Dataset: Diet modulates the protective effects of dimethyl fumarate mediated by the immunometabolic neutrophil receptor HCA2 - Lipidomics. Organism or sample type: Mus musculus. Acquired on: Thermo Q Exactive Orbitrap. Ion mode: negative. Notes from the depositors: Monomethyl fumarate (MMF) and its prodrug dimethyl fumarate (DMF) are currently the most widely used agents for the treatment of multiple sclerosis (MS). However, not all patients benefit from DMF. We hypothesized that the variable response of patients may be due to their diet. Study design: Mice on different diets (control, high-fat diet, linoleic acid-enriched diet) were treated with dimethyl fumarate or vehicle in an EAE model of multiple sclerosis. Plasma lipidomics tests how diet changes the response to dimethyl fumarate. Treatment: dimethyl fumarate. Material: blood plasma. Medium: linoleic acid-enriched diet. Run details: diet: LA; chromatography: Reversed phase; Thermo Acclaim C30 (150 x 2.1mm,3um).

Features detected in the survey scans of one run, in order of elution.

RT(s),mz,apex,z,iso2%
593,1000.523,3.7e5,1,-
593,1740.127,2.8e5,-,-
593,1652.185,2.5e5,-,-
593,799.534,2.2e5,-,-
593,791.603,2.1e5,-,-
593,1692.146,1.5e5,-,-
597,1646.129,8.1e5,1,-
597,997.525,4.6e5,1,-
597,908.564,4.2e5,1,-
597,1713.109,3.9e5,-,-
597,961.476,2.9e5,-,-
597,1724.113,2.2e5,1,61
597,1781.100,2.0e5,1,78
597,1110.483,1.7e5,-,-
597,1842.129,1.5e5,-,-
597,1723.123,1.1e5,-,-
601,990.568,6.9e5,1,19
601,1032.540,4.7e5,1,-
601,1058.557,3.1e5,1,-
601,848.604,3.0e5,1,-
601,1100.528,2.1e5,-,-
601,702.545,1.9e5,1,-
601,938.535,1.4e5,-,-
601,1561.119,1.3e5,-,-
601,405.190,1.1e5,-,-
601,1136.500,1.0e5,-,-
604,777.541,6.4e5,-,-
604,832.513,5.4e5,1,-
604,361.163,4.4e5,1,-
604,708.547,3.7e5,-,-
604,1068.511,2.0e5,-,-
607,816.518,2.5e5,-,-
610,952.552,5.4e5,-,-
610,1020.539,2.4e5,-,-
610,726.546,2.0e5,-,-
610,826.599,2.0e5,-,-
610,672.498,1.9e5,-,-
610,1759.166,1.9e5,-,-
610,1722.126,1.3e5,-,-
613,766.538,8.7e5,-,-
613,806.536,8.6e5,1,-
613,1668.142,5.6e5,-,-
613,782.572,4.0e5,1,-
613,1736.127,2.6e5,-,-
613,1679.171,2.6e5,-,-
613,794.536,1.9e5,-,-
616,2395.722,9.7e5,1,-
616,1748.128,9.2e5,1,67
616,2464.708,8.4e5,1,-
616,1626.171,8.0e5,1,52
616,872.604,7.8e5,1,-
616,974.507,7.3e5,1,-
616,664.329,5.4e5,1,-
616,910.580,4.8e5,1,-
616,678.381,4.2e5,-,-
616,1775.148,4.0e5,1,-
616,845.565,3.9e5,-,-
616,1042.496,3.6e5,1,-
616,1816.117,3.5e5,1,47
616,2531.691,3.0e5,1,89
616,988.522,2.9e5,1,-
616,2383.714,2.8e5,-,-
616,2558.705,2.5e5,-,-
616,820.548,2.2e5,-,-
616,2411.727,1.9e5,-,-
616,2394.751,1.7e5,-,-
616,2600.678,1.4e5,-,-
620,1706.156,9.5e5,1,72
620,2421.734,5.9e5,1,-
620,2514.723,4.7e5,1,67
620,1652.179,3.7e5,1,-
620,2489.719,3.6e5,1,101
620,1532.103,3.5e5,-,-
620,1648.190,3.2e5,-,-
620,858.605,2.9e5,-,-
620,898.618,2.7e5,-,-
620,1558.115,2.0e5,-,-
620,1801.146,2.0e5,-,-
620,2584.710,2.0e5,-,-
620,2432.752,1.7e5,1,-
620,1719.165,1.6e5,-,-
620,2436.725,1.5e5,1,-
624,1563.140,8.6e5,-,-
624,2473.753,5.6e5,1,40
624,1611.190,5.2e5,-,-
624,1716.194,3.7e5,-,-
624,1677.188,3.4e5,-,-
624,2505.722,1.6e5,-,-
628,1721.158,8.0e5,-,-
628,1609.185,7.5e5,-,-
628,955.554,6.1e5,-,-
628,1656.140,5.3e5,1,-
628,773.536,4.5e5,-,-
628,2371.720,4.5e5,-,-
628,728.561,4.1e5,-,-
628,864.613,3.8e5,-,-
628,2481.723,2.4e5,-,-
632,1671.144,8.4e5,1,70
632,815.600,7.0e5,-,-
632,1701.129,6.8e5,-,-
632,2347.722,5.6e5,1,-
632,940.552,4.7e5,-,-
632,2212.430,3.5e5,-,-
632,1577.145,2.0e5,-,-
636,1584.120,8.6e5,-,-
636,1603.167,4.9e5,1,-
636,2339.736,4.0e5,-,-
636,2345.702,3.0e5,1,-
636,2409.722,2.9e5,-,-
636,1103.573,2.7e5,-,-
636,2368.733,2.5e5,-,-
636,673.481,2.5e5,-,-
639,724.530,9.0e5,-,-
639,258.420,7.4e5,-,-
639,258.197,7.2e5,-,-
639,281.248,6.5e5,-,-
639,796.546,6.1e5,-,-
639,964.524,6.0e5,1,-
639,1554.123,5.5e5,1,-
639,886.580,5.1e5,-,-
639,1495.996,4.6e5,-,-
639,2407.712,4.3e5,-,-
639,391.291,3.8e5,-,-
639,812.543,1.9e5,-,-
643,1700.130,5.8e5,-,-
643,941.554,2.9e5,-,-
643,847.587,2.3e5,-,-
647,2443.728,7.9e5,1,52
647,773.579,3.1e5,-,-
651,2468.745,5.7e5,-,-
651,808.551,5.4e5,1,-
651,2441.727,3.7e5,-,-
651,1760.097,2.5e5,1,-
655,2492.740,8.4e5,1,-
655,1014.536,6.8e5,1,-
655,1692.207,5.9e5,-,-
655,871.577,5.6e5,-,-
655,1810.113,5.5e5,1,103
655,795.516,5.2e5,-,-
655,1611.132,3.5e5,-,-
655,1654.188,2.6e5,-,-
655,1003.530,2.1e5,-,-
655,1629.182,1.9e5,-,-
655,438.098,1.8e5,-,-
655,1625.192,1.6e5,-,-
658,2541.750,9.9e5,1,-
658,2517.754,5.5e5,1,-
658,936.598,3.3e5,-,-
658,1750.146,2.9e5,1,-
658,906.621,2.4e5,-,-
658,690.508,2.3e5,-,-
658,2620.699,1.8e5,1,-
661,833.555,9.7e5,-,-
661,1800.159,7.7e5,1,67
661,814.597,7.0e5,-,-
661,2610.733,5.0e5,-,-
661,1068.512,3.2e5,1,-
665,2483.746,8.5e5,1,68
665,840.609,6.0e5,-,-
665,1454.865,5.4e5,-,-
669,1741.143,9.9e5,-,-
669,2494.751,6.4e5,1,52
669,2527.725,4.9e5,1,60
669,2561.724,2.9e5,1,-
669,724.527,2.3e5,-,-
669,2487.752,1.8e5,-,-
672,267.092,9.7e5,-,-
672,829.961,9.3e5,2,-
672,266.869,8.1e5,3,-
672,774.546,7.4e5,-,-
672,1606.163,6.9e5,1,65
672,1502.116,6.5e5,1,49
672,847.584,6.3e5,1,-
672,1660.210,5.5e5,1,-
672,872.605,5.0e5,-,-
672,2415.782,4.7e5,-,-
672,2548.696,4.4e5,1,65
672,404.047,4.4e5,2,-
672,404.298,4.1e5,-,-
672,266.972,3.3e5,-,-
672,267.314,2.2e5,-,-
672,283.264,2.0e5,-,-
672,267.195,1.8e5,-,-
672,281.779,1.6e5,-,-
675,2375.758,7.2e5,1,109
675,1528.130,4.5e5,1,-
675,279.232,3.9e5,-,-
675,960.549,2.5e5,-,-
675,281.852,1.4e5,-,-
679,912.592,5.2e5,1,-
679,838.555,3.6e5,-,-
679,2392.750,2.4e5,1,-
682,850.563,5.7e5,-,-
682,2537.732,5.0e5,1,-
682,1392.933,4.4e5,-,-
682,1628.183,4.2e5,1,-
682,758.536,3.9e5,-,-
682,1604.182,3.9e5,1,-
682,862.596,3.5e5,-,-
685,834.566,9.5e5,1,-
